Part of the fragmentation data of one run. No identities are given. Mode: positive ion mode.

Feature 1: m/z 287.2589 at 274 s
226.217 (100)
202.132 (33)
118.078 (26)
227.222 (26)
220.930 (23)
275.105 (22)
247.125 (19)
268.271 (17)
140.952 (10)
226.983 (4)
261.951 (4)
274.931 (4)

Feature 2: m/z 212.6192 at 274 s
210.121 (100)
201.116 (58)
200.089 (24)
173.968 (24)
193.086 (16)
183.151 (15)
169.103 (14)
166.929 (13)
211.088 (11)
127.084 (10)
196.979 (5)
210.876 (4)
202.945 (4)
196.785 (3)

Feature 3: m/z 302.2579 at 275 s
266.245 (100)
226.215 (35)
284.256 (30)
236.237 (28)
200.199 (23)
267.235 (15)
237.239 (12)
249.221 (9)
197.112 (9)
250.233 (9)
202.946 (8)
95.083 (8)
248.242 (7)
145.102 (6)
269.211 (6)
264.234 (6)
295.126 (6)
300.703 (6)
227.211 (5)
284.222 (5)
112.072 (5)
255.160 (5)
234.217 (5)
119.084 (5)
179.064 (5)
284.187 (5)
228.900 (5)
183.171 (4)
255.245 (4)
285.257 (4)
205.035 (4)
247.217 (3)

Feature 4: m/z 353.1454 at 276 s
185.080 (100)
203.114 (89)
308.904 (89)
301.920 (75)
125.096 (75)
217.043 (70)
237.074 (67)
351.137 (66)
101.063 (61)
334.177 (61)
321.050 (60)
247.165 (59)
223.076 (58)
351.096 (52)
333.205 (48)
336.904 (37)
293.135 (33)
333.019 (16)

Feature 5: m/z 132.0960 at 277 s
86.095 (100)
132.099 (73)
113.964 (53)

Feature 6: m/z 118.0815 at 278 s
118.084 (100)
111.423 (2)

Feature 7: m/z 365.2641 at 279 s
307.270 (100)
240.231 (58)
262.212 (50)
126.051 (28)
308.275 (24)
241.233 (13)
263.215 (11)
200.129 (4)

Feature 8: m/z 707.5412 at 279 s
365.276 (100)
366.284 (37)
307.272 (23)
262.214 (17)
240.230 (17)
399.247 (5)
496.522 (4)
705.048 (4)
265.147 (4)
127.052 (4)
560.434 (3)
574.286 (3)
578.982 (3)
299.304 (3)
506.266 (3)
513.667 (3)
244.012 (3)
287.061 (3)
366.829 (3)
313.115 (3)
572.372 (3)
241.241 (3)
263.213 (3)
365.128 (3)
620.715 (3)
483.287 (3)
523.059 (3)
646.843 (3)
359.944 (3)
221.137 (3)
704.559 (2)
95.085 (2)
367.275 (2)
578.763 (2)
607.656 (2)
328.034 (2)

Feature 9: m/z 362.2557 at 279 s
240.230 (100)
307.272 (28)
241.237 (11)
126.057 (11)
262.209 (10)
278.881 (8)
297.197 (8)
242.239 (7)
315.213 (7)
310.710 (7)
346.192 (7)
183.166 (7)
268.880 (7)
355.264 (7)
310.066 (6)
345.235 (6)
209.132 (6)
205.171 (6)
348.887 (6)
302.948 (6)
301.886 (6)
358.284 (5)
290.898 (5)
255.928 (5)
259.154 (5)
316.219 (5)
250.853 (5)
239.131 (5)
285.300 (5)
359.241 (5)
249.124 (5)
321.293 (5)
341.253 (5)
248.920 (4)
326.163 (4)
327.199 (4)

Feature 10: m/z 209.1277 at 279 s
200.131 (100)
133.095 (56)
191.126 (54)
168.038 (19)
167.791 (7)

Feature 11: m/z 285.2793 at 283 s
240.232 (100)
241.236 (16)
267.269 (3)
135.114 (3)
86.094 (3)
85.102 (2)
194.909 (2)

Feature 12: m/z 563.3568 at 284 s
520.449 (100)
334.358 (99)
561.338 (85)
519.012 (84)
527.992 (84)
392.770 (81)
363.778 (80)
504.851 (79)
418.196 (78)
95.047 (73)
435.028 (73)
99.988 (71)
429.806 (68)
431.289 (67)
516.771 (66)
447.816 (65)
326.362 (64)
429.856 (64)
444.154 (64)
253.085 (63)
293.081 (62)
371.146 (59)
458.172 (58)
459.820 (58)
255.082 (54)
349.203 (53)
356.202 (53)
350.866 (52)
405.222 (48)
425.142 (48)
464.875 (47)
227.055 (46)
319.141 (45)
374.816 (45)
419.869 (45)
534.164 (45)

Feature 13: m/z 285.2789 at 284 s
240.230 (100)
266.956 (8)
241.240 (7)
210.872 (7)
109.099 (7)
235.120 (6)
266.179 (5)
266.060 (4)

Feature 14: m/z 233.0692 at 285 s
193.941 (100)
116.001 (87)

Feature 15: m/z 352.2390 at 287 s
184.064 (100)
253.189 (70)
256.134 (67)
164.929 (60)
272.171 (60)
179.080 (54)
323.057 (50)
111.079 (47)
322.982 (45)
350.157 (40)
297.257 (37)
311.148 (36)
334.235 (28)
293.095 (21)
164.079 (18)
244.832 (16)
304.292 (11)
277.889 (7)

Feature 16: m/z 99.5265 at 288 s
97.028 (100)
88.022 (56)
80.990 (37)

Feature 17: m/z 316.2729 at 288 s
280.262 (100)
281.267 (61)
260.922 (51)
109.067 (41)
263.881 (41)
251.915 (41)
307.899 (39)
149.057 (35)
278.257 (35)
299.895 (31)
112.072 (31)
254.877 (31)
94.064 (29)
276.079 (27)
284.848 (27)
235.237 (25)
83.040 (24)
309.675 (24)
250.257 (21)
273.181 (21)
298.266 (20)
149.982 (17)
283.715 (11)
299.270 (10)
280.303 (9)
105.144 (7)
283.819 (5)

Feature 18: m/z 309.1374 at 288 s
267.095 (100)
163.073 (85)
236.076 (82)
162.064 (69)
263.885 (60)
187.085 (59)
221.930 (58)
197.062 (56)
207.079 (54)
254.881 (52)
198.058 (46)
194.912 (44)
285.069 (44)
229.088 (43)
114.052 (42)
131.068 (41)
278.124 (39)
201.090 (38)
220.084 (38)
181.047 (37)
277.118 (37)
208.081 (36)
145.099 (33)
243.095 (33)
139.040 (31)
232.120 (31)
290.885 (31)
131.044 (30)
235.079 (30)
263.082 (29)
268.095 (29)
222.058 (26)
291.172 (26)
107.044 (19)
227.068 (16)
171.082 (16)

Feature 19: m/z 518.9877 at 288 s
507.492 (100)
508.004 (72)
254.227 (68)
237.152 (63)
475.325 (63)
508.505 (61)
504.329 (58)
516.343 (57)
329.986 (56)
381.880 (55)
498.283 (53)
346.838 (52)
368.904 (52)
386.476 (51)
517.303 (46)
256.966 (45)
370.991 (45)
400.186 (45)
451.485 (45)
198.032 (44)
361.237 (43)
209.109 (43)
341.066 (43)
403.258 (41)
308.054 (39)
498.512 (38)
211.944 (37)
457.257 (37)
285.061 (36)
342.918 (36)
361.267 (35)
481.119 (35)
507.912 (34)
312.374 (32)
335.171 (32)
334.863 (31)

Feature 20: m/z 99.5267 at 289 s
97.027 (100)
79.017 (74)
88.022 (69)
96.950 (43)

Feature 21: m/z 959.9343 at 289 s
920.092 (100)
724.748 (84)
339.268 (75)
681.773 (73)
352.881 (72)
697.321 (72)
381.140 (67)
669.157 (65)
565.230 (61)
535.158 (59)
749.932 (58)
862.675 (58)
472.262 (55)
455.112 (51)
567.345 (51)
586.919 (50)
674.683 (50)
824.686 (50)
633.282 (47)
786.754 (46)
796.669 (46)
807.106 (46)
923.205 (45)
944.980 (42)
369.013 (41)
834.971 (40)
666.867 (39)
316.288 (35)
957.324 (32)
565.035 (25)
745.820 (25)
704.660 (16)
381.254 (12)

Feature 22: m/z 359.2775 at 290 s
226.218 (100)
227.220 (21)
254.249 (19)
240.234 (18)
282.921 (7)
324.183 (6)
357.236 (6)
283.350 (6)
340.393 (6)
305.894 (5)
159.077 (5)
235.899 (5)
357.306 (5)
315.186 (5)
332.914 (4)
243.127 (4)
226.096 (4)
228.216 (3)
231.057 (3)
340.033 (3)
305.036 (3)
357.097 (3)
309.049 (2)
327.272 (2)
336.350 (2)

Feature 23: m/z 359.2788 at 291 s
226.216 (100)
240.234 (35)
227.217 (17)
242.237 (7)
356.917 (5)
86.059 (5)
241.230 (5)
341.237 (5)
166.926 (4)
254.242 (4)
255.262 (4)
201.124 (4)
200.196 (4)
134.091 (3)
318.204 (3)
349.379 (3)
161.121 (3)
351.158 (3)
168.134 (2)
249.097 (2)
357.314 (2)
290.002 (2)
267.843 (2)

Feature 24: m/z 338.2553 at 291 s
327.881 (100)
293.866 (97)
157.084 (92)
240.232 (88)
229.012 (74)
266.856 (65)
321.903 (55)

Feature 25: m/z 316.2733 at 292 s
280.261 (100)
298.273 (37)
250.249 (21)
281.262 (15)
263.238 (10)
268.262 (8)
278.244 (7)
299.280 (5)
260.232 (5)
299.053 (5)
84.050 (4)
197.188 (4)
101.949 (4)
262.248 (4)
234.075 (4)
95.049 (4)
279.260 (4)
274.003 (4)
167.111 (4)
299.239 (4)
149.054 (4)
248.240 (4)
107.070 (3)
93.070 (3)
250.931 (3)
282.254 (3)
298.340 (3)
95.084 (3)
235.242 (2)

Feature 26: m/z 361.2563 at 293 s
226.215 (100)
227.217 (17)
145.047 (3)
160.077 (3)
294.246 (3)
215.057 (3)
307.138 (3)
350.395 (2)
93.071 (2)
253.911 (2)
253.949 (2)
341.204 (2)
341.248 (2)

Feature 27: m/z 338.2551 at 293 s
252.923 (100)
321.255 (80)
330.885 (73)
234.860 (66)
321.653 (62)
284.854 (59)
243.875 (58)
309.982 (56)
281.024 (50)
162.097 (47)
295.067 (47)
332.929 (47)
133.102 (46)
99.043 (45)
216.909 (45)
187.073 (41)
199.140 (41)
80.947 (39)
230.934 (34)
257.042 (34)
263.129 (29)
334.067 (29)
173.010 (27)

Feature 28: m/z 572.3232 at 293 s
173.085 (100)
570.363 (72)
103.076 (66)
260.162 (65)
274.177 (63)
276.152 (59)
318.221 (59)
405.336 (57)
273.842 (53)
117.093 (52)
314.179 (52)
131.068 (49)
213.107 (44)
185.121 (41)
364.157 (41)
569.333 (41)
472.121 (40)
301.911 (40)
397.270 (40)
468.817 (40)
396.830 (39)
569.857 (39)
193.139 (38)
373.999 (38)
445.346 (38)
161.110 (38)
524.786 (37)
89.062 (36)
539.292 (36)
177.111 (36)
259.171 (36)
375.186 (36)
397.990 (36)
253.170 (33)
399.078 (32)
363.171 (31)

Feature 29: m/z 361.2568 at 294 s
226.214 (100)
227.217 (16)
287.941 (7)
202.106 (7)
359.210 (6)
249.027 (6)
244.117 (5)
103.075 (5)
299.849 (5)
252.919 (5)
115.085 (5)
243.861 (5)
143.078 (5)
187.035 (4)
301.099 (4)
343.251 (4)
344.962 (4)
291.146 (4)
320.874 (4)
241.232 (4)
359.170 (4)
279.225 (4)
99.042 (4)
317.019 (3)
359.291 (3)
309.907 (3)
359.259 (3)
255.867 (3)
289.104 (3)
228.227 (3)
261.243 (3)
144.069 (3)
273.892 (2)
325.343 (2)

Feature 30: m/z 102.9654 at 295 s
88.023 (100)
79.018 (38)
84.961 (38)
95.028 (16)

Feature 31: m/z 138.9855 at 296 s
138.988 (100)
102.968 (97)
84.959 (52)
120.979 (32)
84.979 (20)
121.074 (16)
127.011 (14)
104.915 (3)

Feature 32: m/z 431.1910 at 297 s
133.064 (100)
297.130 (92)
111.041 (41)
129.049 (35)
395.298 (30)
352.257 (25)
422.866 (22)
107.083 (22)
382.034 (22)
211.118 (21)
227.059 (20)
277.941 (20)
429.218 (20)
298.280 (20)
373.195 (20)
257.071 (19)
266.924 (19)
388.886 (19)
297.176 (18)
310.112 (18)
276.935 (17)
387.010 (17)
315.173 (16)
93.032 (16)
429.260 (16)
278.903 (16)
368.898 (15)
384.259 (15)
413.235 (15)
300.883 (14)
319.127 (14)
406.895 (14)
152.080 (13)
261.108 (12)
414.868 (11)
308.904 (5)

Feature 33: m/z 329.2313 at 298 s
130.048 (100)
147.075 (82)
129.066 (81)
200.200 (27)
327.341 (17)
183.172 (13)
234.091 (13)
311.236 (13)
312.218 (13)
177.063 (12)
167.114 (11)
267.946 (11)
275.164 (11)
201.201 (9)
291.198 (9)
177.117 (7)
305.004 (7)

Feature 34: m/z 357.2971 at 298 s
254.249 (100)
255.253 (26)
341.244 (22)
263.069 (14)
333.366 (13)
284.201 (12)
297.259 (12)
247.940 (11)
347.420 (11)
249.057 (10)
295.194 (9)
241.233 (9)
355.162 (9)
226.220 (9)
335.002 (9)
202.125 (8)
107.086 (7)
355.203 (7)
329.199 (7)
293.260 (6)
193.117 (6)

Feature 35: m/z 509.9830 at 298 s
507.500 (100)
498.486 (36)
234.113 (30)
507.261 (27)
232.931 (26)
456.853 (26)
497.130 (24)
446.862 (21)
185.135 (20)
370.371 (19)
426.157 (19)
404.496 (18)
499.122 (18)
463.275 (17)
133.106 (16)
429.866 (16)
339.976 (16)
133.088 (15)
196.904 (15)
338.108 (15)
397.942 (15)
477.314 (14)
370.801 (14)
239.996 (14)
395.480 (14)
169.137 (13)
321.924 (13)
275.122 (13)
293.150 (12)
435.771 (12)
147.101 (12)
414.849 (12)
493.280 (12)
259.971 (12)
507.612 (12)
227.160 (11)

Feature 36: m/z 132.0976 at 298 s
132.100 (100)
113.964 (22)
103.218 (5)

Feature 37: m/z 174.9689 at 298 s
138.960 (100)

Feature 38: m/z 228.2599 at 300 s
228.268 (100)

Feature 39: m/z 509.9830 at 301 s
507.502 (100)
498.498 (55)
241.102 (26)
347.187 (26)
480.976 (24)
473.445 (24)
508.322 (23)
405.860 (22)
168.985 (21)
457.816 (21)
456.760 (21)
340.305 (21)
385.476 (21)
337.874 (20)
97.031 (20)
329.891 (19)
433.946 (19)
330.374 (19)
467.858 (18)
288.873 (17)
219.155 (16)
309.198 (16)
432.008 (16)
399.188 (15)
500.479 (15)
263.181 (15)
402.836 (15)
460.286 (15)
499.814 (14)
499.235 (14)
327.238 (13)
341.113 (13)
395.476 (13)
474.337 (13)
171.068 (13)
492.784 (13)

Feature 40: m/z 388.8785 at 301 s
265.972 (100)
371.353 (68)
370.874 (65)
336.853 (63)
356.986 (60)
156.984 (56)
352.877 (56)
358.891 (51)
368.863 (49)
387.332 (49)
343.155 (47)
362.862 (47)
378.835 (47)
313.883 (46)
283.118 (46)
167.040 (44)
169.086 (44)
291.917 (44)
275.890 (43)
119.020 (42)
308.916 (39)
359.254 (39)
368.894 (38)
369.233 (38)
316.847 (37)
279.209 (36)
310.910 (35)
229.069 (34)
369.202 (33)
386.877 (31)
314.829 (28)
323.097 (27)
353.105 (24)
350.864 (23)
343.320 (21)
342.741 (21)

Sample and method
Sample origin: Homo sapiens
Instrument: maXis
This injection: extract: ethanol-water 1:1; method: C18 reverse phase, ESI positive, maXis; clinical group: healthy; material: facial skin swab
Data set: Shiseido skin samples
Accession: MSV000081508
